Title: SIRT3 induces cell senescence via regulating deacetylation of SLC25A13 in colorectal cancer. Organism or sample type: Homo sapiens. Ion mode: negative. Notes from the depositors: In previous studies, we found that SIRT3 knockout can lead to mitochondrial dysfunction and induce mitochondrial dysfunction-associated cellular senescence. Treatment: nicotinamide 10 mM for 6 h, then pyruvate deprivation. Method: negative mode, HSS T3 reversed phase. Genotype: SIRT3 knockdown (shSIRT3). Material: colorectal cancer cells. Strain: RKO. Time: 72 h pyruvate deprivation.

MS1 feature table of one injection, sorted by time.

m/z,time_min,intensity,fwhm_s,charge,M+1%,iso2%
404.1484,12.22,2.8e5,6,-,-,-
166.0492,12.22,1.8e5,24,-,-,-
132.0184,12.22,1.7e5,15,-,-,-
383.1878,12.23,4.1e5,9,-,-,-
145.0496,12.25,1.9e6,14,-,-,-
428.3149,12.25,2.1e5,5,-,-,-
460.2814,12.25,2.0e5,5,-,-,-
287.2215,12.25,1.8e5,6,-,-,-
187.1053,12.25,1.8e5,34,-,-,-
203.9379,12.28,2.2e5,22,-,-,-
158.0450,12.30,1.8e5,15,-,-,-
173.9244,12.33,4.6e5,34,-,-,-
196.0235,12.33,2.9e5,25,-,-,-
271.2267,12.35,1.2e6,6,-,-,-
371.1514,12.35,4.7e5,4,-,-,-
96.9582,12.35,2.0e5,3,-,-,-
399.1828,12.35,2.0e5,5,-,-,-
243.1952,12.36,1.7e6,4,-,-,-
345.2420,12.36,4.5e5,9,-,-,-
382.1801,12.36,2.8e5,5,-,-,-
189.0764,12.36,2.2e5,28,-,-,-
176.0448,12.36,2.0e5,17,-,-,-
106.0427,12.36,1.8e5,13,-,-,-
313.2371,12.38,1.7e6,4,1,17,-
321.2421,12.38,1.3e6,4,1,29,-
409.2025,12.38,1.3e6,7,1,41,-
506.3229,12.38,9.3e5,12,1,36,-
594.3933,12.38,7.8e5,4,1,50,-
295.2265,12.38,7.8e5,4,-,-,-
320.2297,12.38,6.1e5,4,-,-,-
394.3308,12.38,5.9e5,4,-,-,-
384.1593,12.38,4.6e5,6,-,-,-
213.0137,12.38,4.2e5,17,-,-,-
135.8929,12.38,3.7e5,21,-,-,-
727.5445,12.38,2.4e5,6,-,-,-
724.5227,12.38,2.3e5,5,-,-,-
266.1501,12.38,1.8e5,34,-,-,-
152.0447,12.38,1.8e5,17,-,-,-
568.3231,12.40,1.8e6,5,1,27,-
255.2315,12.40,6.8e5,6,1,20,-
340.2478,12.40,6.2e5,3,-,-,-
343.2263,12.40,5.2e5,5,-,-,-
115.9141,12.40,3.6e5,18,-,-,-
353.1622,12.40,2.4e5,4,-,-,-
287.2216,12.40,1.9e5,5,-,-,-
277.1431,12.41,1.4e6,4,1,19,-
199.1323,12.41,4.6e5,8,-,-,-
552.2011,12.41,3.0e5,8,-,-,-
123.9001,12.41,1.9e5,12,-,-,-
293.2109,12.43,1.1e6,5,1,21,-
578.2165,12.43,2.8e5,7,-,-,-
183.9326,12.44,1.1e6,18,-,-,-
457.2032,12.44,7.9e5,6,1,32,-
398.2893,12.44,3.2e5,5,-,-,-
579.2192,12.44,1.8e5,6,-,-,-
145.0498,12.46,2.1e6,13,1,11,-
416.3365,12.48,1.7e6,4,1,31,-
136.8897,12.48,8.2e5,27,-,-,-
442.1706,12.48,2.9e5,4,-,-,-
269.2110,12.49,1.9e6,5,1,18,-
714.5050,12.49,1.8e6,18,-,-,-
85.0025,12.49,1.4e6,91,-,-,-
271.2266,12.49,1.2e6,4,-,-,-
384.2559,12.49,1.0e6,5,1,32,-
528.3071,12.49,9.7e5,10,1,33,-
325.2732,12.49,4.9e5,6,-,-,-
727.5444,12.49,3.1e5,7,-,-,-
762.5027,12.49,2.8e5,8,-,-,-
507.2873,12.49,2.4e5,13,-,-,-
448.2814,12.49,2.0e5,12,-,-,-
494.2869,12.49,1.8e5,10,-,-,-
744.5507,12.51,1.4e6,9,-,-,-
766.5360,12.51,1.2e6,9,1,55,22
740.5205,12.51,1.1e6,10,1,63,-
722.5104,12.51,1.1e6,8,-,-,-
738.5053,12.51,7.7e5,10,1,49,-
688.4891,12.51,6.7e5,9,1,32,-
701.5289,12.51,5.9e5,9,1,29,-
746.5096,12.51,5.8e5,9,-,-,-
866.5020,12.51,5.5e5,16,1,36,-
686.4732,12.51,5.3e5,9,-,-,-
414.3208,12.51,4.6e5,4,-,-,-
347.2576,12.51,4.0e5,6,-,-,-
435.2498,12.51,3.8e5,6,-,-,-
281.0653,12.51,3.4e5,9,-,-,-
751.5452,12.51,3.4e5,9,-,-,-
133.0123,12.51,3.3e5,10,-,-,-
732.5157,12.51,3.0e5,8,-,-,-
698.5093,12.51,3.0e5,8,-,-,-
736.4883,12.51,2.2e5,9,-,-,-
582.2812,12.51,2.2e5,19,-,-,-
201.0755,12.51,2.1e5,11,-,-,-
188.0559,12.51,2.1e5,37,-,-,-
788.5171,12.51,2.1e5,5,-,-,-
554.2866,12.51,2.1e5,7,-,-,-
702.5040,12.51,1.9e5,6,-,-,-
481.2551,12.51,1.8e5,7,-,-,-
227.1273,12.51,1.7e5,12,-,-,-
338.2322,12.52,2.2e6,5,1,20,-
312.2531,12.52,1.5e6,5,1,23,-
231.9302,12.52,1.5e6,6,-,-,-
311.2215,12.52,1.3e6,5,1,19,-
295.2265,12.52,1.1e6,8,1,18,-
133.9217,12.52,1.1e6,8,-,-,-
98.9372,12.52,8.4e5,9,-,-,-
171.1008,12.52,8.4e5,6,-,-,-
327.2161,12.52,7.2e5,6,-,-,-
366.2631,12.52,6.8e5,7,-,-,-
379.1775,12.52,6.8e5,8,-,-,-
329.2319,12.52,6.1e5,4,-,-,-
324.2529,12.52,6.0e5,6,-,-,-
315.2525,12.52,5.8e5,6,-,-,-
293.1783,12.52,5.6e5,21,-,-,-
321.2422,12.52,5.3e5,4,-,-,-
130.9271,12.52,5.2e5,9,-,-,-
468.1802,12.52,4.8e5,6,-,-,-
400.1460,12.52,4.8e5,7,-,-,-
306.2425,12.52,4.6e5,6,-,-,-
97.9294,12.52,4.4e5,9,-,-,-
384.2739,12.52,4.2e5,5,-,-,-
379.2586,12.52,3.7e5,4,-,-,-
331.2476,12.52,3.7e5,6,-,-,-
672.4945,12.52,3.6e5,8,-,-,-
369.2500,12.52,3.5e5,6,-,-,-
341.1949,12.52,3.5e5,7,-,-,-
322.2372,12.52,3.4e5,4,-,-,-
337.2483,12.52,3.3e5,6,-,-,-
279.1589,12.52,3.1e5,7,-,-,-
330.2393,12.52,2.3e5,4,-,-,-
101.9222,12.52,2.2e5,15,-,-,-
309.2059,12.52,2.1e5,6,-,-,-
325.2370,12.52,1.9e5,6,-,-,-
340.2476,12.54,2.0e6,5,1,25,-
370.2763,12.54,1.8e6,8,1,26,-
101.9318,12.54,1.7e6,9,-,-,-
165.0175,12.54,1.5e6,11,1,12,-
327.2525,12.54,1.3e6,7,-,-,-
398.2531,12.54,1.2e6,5,-,-,-
383.2899,12.54,1.1e6,4,-,-,-
692.6167,12.54,1.1e6,8,1,42,16
748.5224,12.54,9.9e5,6,1,43,-
715.5086,12.54,9.3e5,9,-,-,-
377.2711,12.54,7.0e5,7,-,-,-
410.1747,12.54,6.5e5,9,-,-,-
199.0959,12.54,5.3e5,6,-,-,-
353.1988,12.54,5.2e5,51,-,-,-
368.2426,12.54,4.7e5,5,-,-,-
382.2584,12.54,4.7e5,6,-,-,-
397.1667,12.54,4.6e5,10,-,-,-
747.5163,12.54,4.5e5,8,-,-,-
336.2530,12.54,4.2e5,5,-,-,-
489.2754,12.54,3.7e5,12,-,-,-
250.1437,12.54,3.4e5,3,-,-,-
309.2422,12.54,3.3e5,6,-,-,-
346.2849,12.54,3.1e5,8,-,-,-
301.1197,12.54,3.0e5,8,-,-,-
752.5541,12.54,2.8e5,8,-,-,-
186.1118,12.54,2.8e5,7,-,-,-
466.3515,12.54,2.4e5,6,-,-,-
341.2318,12.54,2.4e5,5,-,-,-
134.9199,12.54,2.4e5,9,-,-,-
343.2111,12.54,2.3e5,4,-,-,-
218.1020,12.54,2.2e5,6,-,-,-
98.9471,12.54,2.1e5,17,-,-,-
770.5664,12.54,2.1e5,18,-,-,-
710.4733,12.54,1.9e5,19,-,-,-
270.1335,12.54,1.9e5,19,-,-,-
426.1700,12.54,1.9e5,7,-,-,-
700.5256,12.55,1.4e6,9,-,-,-
764.5201,12.55,1.1e6,9,1,54,-
326.2321,12.55,1.1e6,7,-,-,-
750.5424,12.55,8.6e5,9,-,-,-
594.3388,12.55,6.3e5,5,1,21,-
464.3124,12.55,6.0e5,11,-,-,-
726.5408,12.55,4.8e5,9,-,-,-
102.9300,12.55,4.3e5,11,-,-,-
723.5143,12.55,4.2e5,9,1,54,-
773.5316,12.55,4.2e5,11,-,-,-
310.2374,12.55,4.0e5,3,-,-,-
720.4936,12.55,3.2e5,7,-,-,-
115.9583,12.55,3.0e5,11,-,-,-
144.9154,12.55,2.8e5,10,-,-,-
712.4893,12.55,2.6e5,33,-,-,-
157.0852,12.55,2.5e5,9,-,-,-
728.5201,12.55,2.5e5,18,-,-,-
138.0290,12.55,2.2e5,49,-,-,-
687.4773,12.55,2.1e5,12,-,-,-
122.0310,12.55,1.7e5,7,-,-,-
388.1538,12.57,1.6e6,6,1,31,-
374.2451,12.57,5.0e5,6,-,-,-
333.2188,12.57,3.1e5,5,-,-,-
580.4921,12.57,2.7e5,21,-,-,-
709.6085,12.57,2.4e5,8,-,-,-
749.5706,12.57,1.8e5,5,-,-,-
323.1700,12.59,9.4e5,4,-,-,-
319.2264,12.59,8.1e5,5,-,-,-
251.1276,12.59,4.6e5,4,-,-,-
141.0184,12.59,2.0e5,18,-,-,-
345.2421,12.60,6.3e5,6,-,-,-
213.0138,12.60,3.6e5,10,-,-,-
